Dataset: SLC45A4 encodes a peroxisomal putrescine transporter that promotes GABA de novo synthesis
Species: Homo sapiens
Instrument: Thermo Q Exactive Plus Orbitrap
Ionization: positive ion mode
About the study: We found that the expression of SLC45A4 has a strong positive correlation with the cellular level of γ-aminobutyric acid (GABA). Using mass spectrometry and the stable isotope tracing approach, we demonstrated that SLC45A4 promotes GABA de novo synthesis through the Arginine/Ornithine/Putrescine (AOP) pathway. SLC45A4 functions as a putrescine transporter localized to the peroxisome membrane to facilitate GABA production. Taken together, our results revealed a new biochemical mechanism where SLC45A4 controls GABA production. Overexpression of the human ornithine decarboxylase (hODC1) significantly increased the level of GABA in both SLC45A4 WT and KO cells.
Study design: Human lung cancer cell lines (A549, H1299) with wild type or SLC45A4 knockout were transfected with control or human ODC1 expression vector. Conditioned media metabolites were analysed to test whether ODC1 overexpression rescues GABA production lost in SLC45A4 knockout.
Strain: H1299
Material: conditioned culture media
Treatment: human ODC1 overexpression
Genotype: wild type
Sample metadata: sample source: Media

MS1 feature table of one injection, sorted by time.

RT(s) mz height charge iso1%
359 166.098 4.5e4 - -
360 148.172 7.3e4 - -
360 100.051 7.1e4 - -
360 158.067 5.7e4 - -
360 227.089 5.6e4 - -
360 170.137 5.5e4 - -
360 221.078 5.2e4 - -
360 121.040 5.0e4 - -
360 203.053 2.7e5 - -
360 263.061 1.5e5 - -
360 131.071 7.8e4 - -
360 116.046 7.0e4 - -
360 162.076 5.9e4 - -
360 226.165 4.9e4 - -
360 209.102 1.4e5 - -
360 253.128 7.5e4 - -
360 650.396 5.1e4 - -
361 253.045 7.0e4 - -
361 240.152 5.6e4 - -
361 244.191 5.0e4 - -
361 223.059 4.7e4 - -
361 124.024 4.7e4 - -
361 185.081 4.7e4 - -
361 205.143 4.6e4 - -
361 130.061 6.4e4 - -
361 200.034 5.4e4 - -
361 158.013 5.0e4 - -
361 202.144 4.9e4 - -
361 140.057 4.7e4 - -
361 118.066 4.5e4 - -
361 260.044 7.7e4 - -
361 194.998 6.3e4 - -
361 147.171 6.1e4 - -
361 267.180 5.5e4 - -
361 93.022 5.0e4 - -
361 438.379 4.7e4 - -
361 264.061 4.7e4 - -
361 210.019 4.7e4 - -
361 312.165 4.7e4 - -
362 314.181 1.7e5 - -
362 606.370 5.0e4 - -
362 218.034 5.0e4 - -
362 406.280 4.9e4 - -
362 229.987 4.8e4 - -
362 116.107 8.3e4 - -
362 636.417 5.0e4 - -
362 187.058 8.7e4 - -
362 178.881 7.4e4 - -
363 111.017 9.6e4 - -
363 205.033 8.6e4 - -
363 197.968 6.8e4 - -
363 249.050 6.6e4 - -
363 301.021 6.0e4 - -
363 257.100 1.8e5 - -
363 182.978 1.1e5 - -
363 180.049 8.5e4 - -
363 178.023 6.3e4 - -
363 220.044 5.5e4 - -
364 203.934 1.1e5 - -
364 254.005 5.2e4 - -
364 231.084 1.9e5 - -
365 135.176 2.4e5 - -
365 275.110 1.9e5 - -
365 319.137 1.1e5 - -
365 286.943 6.1e4 - -
365 147.162 2.6e5 - -
365 333.152 1.0e5 - -
365 224.882 7.8e4 - -
365 323.063 6.8e4 - -
365 363.163 5.9e4 - -
365 215.978 1.4e5 - -
365 274.936 1.3e5 - -
365 239.947 8.6e4 - -
365 78.956 7.3e4 - -
365 227.187 7.2e4 - -
365 620.885 6.7e4 - -
365 290.853 5.2e4 - -
366 380.901 2.9e5 - -
366 526.884 1.1e5 - -
366 340.882 1.1e5 - -
366 402.883 9.6e4 - -
366 464.884 8.4e4 - -
366 229.963 7.4e4 - -
366 486.865 6.4e4 - -
366 462.904 1.5e5 - -
366 358.919 1.3e5 - -
366 212.936 1.2e5 - -
366 171.063 2.3e5 - -
366 129.077 1.8e5 - -
366 363.961 1.5e5 - -
366 252.929 1.5e5 - -
366 546.886 1.4e5 - -
366 242.962 1.3e5 - -
366 198.951 1.1e5 - -
366 245.136 1.0e5 - -
366 157.084 9.2e4 - -
366 377.179 8.6e4 - -
366 262.113 8.5e4 - -
366 180.087 7.4e4 - -
366 630.868 7.1e4 - -
366 257.136 6.6e4 - -
367 337.967 1.9e5 - -
367 139.012 1.9e5 - -
367 524.905 1.5e5 - -
367 356.914 1.3e5 - -
367 345.988 1.1e5 - -
367 104.009 8.7e4 - -
367 360.925 8.3e4 - -
367 228.121 6.8e4 - -
367 399.178 2.1e5 - -
367 400.904 1.8e5 - -
367 233.100 1.7e5 - -
367 206.028 1.7e5 - -
367 438.916 1.5e5 - -
367 259.115 1.5e5 - -
367 281.957 1.1e5 - -
367 197.090 9.2e4 - -
367 225.035 2.7e5 - -
367 393.298 2.7e5 - -
367 156.042 2.0e5 - -
367 419.971 2.0e5 - -
367 599.854 1.8e5 - -
367 284.948 1.5e5 - -
367 317.209 1.4e5 - -
367 289.126 1.4e5 - -
367 628.888 1.2e5 - -
367 295.935 1.1e5 - -
367 263.985 1.0e5 - -
367 313.257 1.0e5 - -
368 135.003 2.4e5 - -
368 411.010 2.3e5 - -
368 174.082 2.1e5 - -
368 440.949 1.6e5 - -
368 482.906 1.5e5 - -
368 422.885 1.1e5 - -
368 284.994 1.1e5 - -
368 211.960 9.0e4 - -
368 262.135 8.3e4 - -
368 586.891 8.2e4 - -
368 217.973 8.0e4 - -
368 582.273 1.9e5 - -
368 172.058 1.3e5 - -
368 377.215 9.0e4 - -
368 285.056 2.0e5 - -
368 216.129 1.4e5 - -
368 708.913 1.3e5 - -
368 555.000 9.8e4 - -
368 323.003 7.2e4 - -
368 225.205 1.3e5 - -
368 668.893 1.2e5 - -
369 80.948 2.8e5 - -
369 141.072 2.1e5 - -
369 222.071 2.0e5 - -
369 189.074 1.7e5 - -
369 242.100 1.5e5 - -
369 365.073 1.5e5 - -
369 625.943 2.2e5 - -
369 351.210 2.0e5 - -
369 686.957 1.7e5 - -
369 212.004 1.6e5 - -
369 301.141 1.5e5 - -
369 191.115 1.3e5 - -
369 690.968 1.2e5 - -
369 626.001 1.2e5 - -
369 745.644 9.8e4 - -
369 830.951 9.6e4 - -
369 543.942 2.5e5 - -
369 660.964 2.4e5 - -
369 584.944 2.2e5 - -
369 107.967 2.2e5 - -
369 162.951 1.9e5 - -
369 321.950 1.7e5 - -
369 528.479 1.6e5 - -
369 348.896 1.6e5 - -
369 814.499 1.4e5 - -
369 433.290 1.3e5 - -
369 474.000 1.3e5 - -
369 742.967 1.2e5 - -
369 924.937 1.1e5 - -
370 354.009 2.0e5 - -
370 266.893 1.6e5 - -
370 322.970 1.4e5 - -
370 492.908 1.3e5 - -
370 520.970 1.3e5 - -
370 386.078 1.1e5 - -
370 379.992 2.8e5 - -
370 931.944 2.7e5 - -
370 326.957 2.2e5 - -
370 448.979 2.2e5 - -
370 643.486 2.0e5 - -
370 147.998 1.9e5 - -
370 543.999 1.9e5 - -
370 900.974 1.8e5 - -
370 377.946 1.4e5 - -
370 869.961 1.0e5 - -
370 674.942 2.8e5 - -
370 911.006 2.7e5 - -
370 393.209 2.7e5 - -
370 271.973 2.7e5 - -
370 540.973 2.7e5 - -
